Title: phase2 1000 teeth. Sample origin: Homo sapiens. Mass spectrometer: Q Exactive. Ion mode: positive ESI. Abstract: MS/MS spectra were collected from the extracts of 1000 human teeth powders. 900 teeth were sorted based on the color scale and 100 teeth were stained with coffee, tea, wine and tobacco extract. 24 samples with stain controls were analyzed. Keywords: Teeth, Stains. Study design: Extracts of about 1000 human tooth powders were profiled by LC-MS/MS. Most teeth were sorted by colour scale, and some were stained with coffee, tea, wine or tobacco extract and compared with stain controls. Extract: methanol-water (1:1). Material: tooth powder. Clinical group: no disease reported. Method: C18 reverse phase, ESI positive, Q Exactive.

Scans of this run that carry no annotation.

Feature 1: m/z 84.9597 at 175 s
	84.960 100%
	85.029 9%
	85.040 19%
	85.048 5%
	85.076 22%
	85.084 3%

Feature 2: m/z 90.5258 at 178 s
	79.018 100%
	81.892 5%
	88.023 57%

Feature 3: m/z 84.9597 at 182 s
	76.981 2%
	84.960 100%

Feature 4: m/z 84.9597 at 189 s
	84.960 100%
	85.029 4%
	85.040 19%
	85.065 4%
	85.076 15%
	85.084 2%

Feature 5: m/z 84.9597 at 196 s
	84.960 100%
	85.029 2%
	85.040 17%
	85.048 3%
	85.065 5%
	85.076 17%
	85.084 2%

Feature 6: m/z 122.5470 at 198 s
	79.018 100%
	88.023 42%

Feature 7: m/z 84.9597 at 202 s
	84.960 100%
	85.029 4%
	85.040 15%
	85.047 3%
	85.052 3%
	85.065 4%
	85.076 17%

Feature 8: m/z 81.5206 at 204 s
	76.516 9%
	79.054 100%

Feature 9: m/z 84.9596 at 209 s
	84.960 100%
	85.028 5%
	85.040 13%
	85.048 4%
	85.065 3%
	85.076 23%

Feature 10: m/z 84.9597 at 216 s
	84.960 100%
	85.029 5%
	85.040 19%
	85.065 3%
	85.076 16%
	85.084 3%

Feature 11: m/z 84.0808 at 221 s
	79.654 4%
	84.081 100%

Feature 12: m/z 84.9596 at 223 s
	84.911 3%
	84.960 100%
	85.029 4%
	85.040 21%
	85.065 4%
	85.076 25%
